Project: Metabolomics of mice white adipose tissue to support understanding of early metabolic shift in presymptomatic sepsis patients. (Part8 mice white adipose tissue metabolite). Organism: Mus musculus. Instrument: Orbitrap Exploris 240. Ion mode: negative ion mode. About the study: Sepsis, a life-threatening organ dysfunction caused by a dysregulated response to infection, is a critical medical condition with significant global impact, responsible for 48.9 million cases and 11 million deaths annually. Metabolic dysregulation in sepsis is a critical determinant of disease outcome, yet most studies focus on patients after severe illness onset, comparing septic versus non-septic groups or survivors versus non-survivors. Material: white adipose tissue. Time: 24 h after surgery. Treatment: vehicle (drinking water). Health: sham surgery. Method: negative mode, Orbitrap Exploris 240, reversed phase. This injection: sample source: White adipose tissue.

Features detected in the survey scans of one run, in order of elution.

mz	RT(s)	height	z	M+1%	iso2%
187.097	583	2.9e4	-	-	-
159.008	584	3.2e4	-	-	-
199.894	584	2.9e4	-	-	-
474.781	584	4.2e4	-	-	-
191.946	584	3.5e4	-	-	-
189.889	584	3.4e4	-	-	-
417.850	584	2.9e4	-	-	-
204.974	584	2.8e4	-	-	-
617.767	585	3.9e4	-	-	-
606.220	585	3.5e4	-	-	-
365.884	585	3.1e4	-	-	-
219.951	586	1.0e5	-	-	-
471.327	586	6.0e4	-	-	-
860.677	586	3.7e4	-	-	-
324.846	586	3.1e4	-	-	-
576.862	586	4.9e4	-	-	-
498.785	586	4.7e4	-	-	-
557.813	586	3.4e4	-	-	-
333.864	586	3.1e4	-	-	-
538.802	586	3.0e4	-	-	-
214.880	587	3.4e4	-	-	-
176.949	587	3.2e4	-	-	-
86.947	588	3.3e4	-	-	-
518.831	588	2.8e4	-	-	-
102.934	588	6.8e4	-	-	-
519.779	588	3.5e4	-	-	-
157.863	588	3.3e4	-	-	-
173.876	588	2.8e4	-	-	-
669.750	589	4.1e4	-	-	-
406.862	589	3.4e4	-	-	-
630.764	589	3.1e4	-	-	-
458.862	590	4.8e4	-	-	-
575.975	590	3.3e4	-	-	-
690.750	590	3.0e4	-	-	-
764.695	590	2.8e4	-	-	-
353.212	590	4.7e4	-	-	-
394.817	590	3.3e4	-	-	-
223.901	591	1.2e5	-	-	-
200.859	591	8.5e4	-	-	-
121.905	591	6.9e4	-	-	-
285.853	591	4.7e4	-	-	-
312.836	591	4.0e4	-	-	-
201.867	591	3.9e4	-	-	-
127.942	591	3.4e4	-	-	-
182.902	591	2.9e4	-	-	-
324.908	592	3.8e4	-	-	-
348.839	592	3.7e4	-	-	-
171.947	592	3.2e4	-	-	-
206.855	592	5.2e4	-	-	-
216.870	592	3.9e4	-	-	-
152.978	592	3.3e4	-	-	-
130.984	592	2.9e4	-	-	-
83.931	593	4.0e4	-	-	-
544.818	593	3.9e4	-	-	-
321.872	593	3.2e4	-	-	-
539.825	593	3.1e4	-	-	-
330.899	593	3.1e4	-	-	-
262.858	594	3.5e4	-	-	-
417.850	594	3.3e4	-	-	-
481.793	594	3.3e4	-	-	-
778.711	594	3.1e4	-	-	-
105.017	594	2.9e4	-	-	-
365.885	595	3.3e4	-	-	-
162.934	595	3.3e4	-	-	-
350.858	595	3.2e4	-	-	-
228.897	595	3.2e4	-	-	-
264.889	595	3.1e4	-	-	-
190.923	595	2.9e4	-	-	-
403.849	596	3.4e4	-	-	-
261.900	596	3.0e4	-	-	-
309.174	596	3.0e4	-	-	-
327.831	596	4.6e4	-	-	-
263.866	596	3.8e4	-	-	-
187.873	597	3.7e4	-	-	-
146.884	597	3.1e4	-	-	-
134.988	597	2.8e4	-	-	-
302.874	598	3.4e4	-	-	-
102.934	599	8.2e4	-	-	-
133.904	599	4.6e4	-	-	-
355.849	599	4.2e4	-	-	-
619.016	600	5.9e4	-	-	-
131.944	600	3.4e4	-	-	-
520.910	600	3.3e4	-	-	-
201.867	600	3.1e4	-	-	-
466.797	600	2.8e4	-	-	-
132.923	600	4.0e4	-	-	-
159.887	600	3.8e4	-	-	-
223.951	600	3.7e4	-	-	-
124.891	600	3.4e4	-	-	-
588.331	601	1.2e5	-	-	-
556.817	601	4.7e4	-	-	-
165.894	601	3.6e4	-	-	-
203.074	601	3.3e4	-	-	-
262.858	601	3.3e4	-	-	-
632.319	602	6.9e4	-	-	-
199.887	602	4.7e4	-	-	-
398.887	602	3.6e4	-	-	-
186.934	602	3.1e4	-	-	-
367.877	602	2.8e4	-	-	-
407.187	602	1.5e5	1	22	-
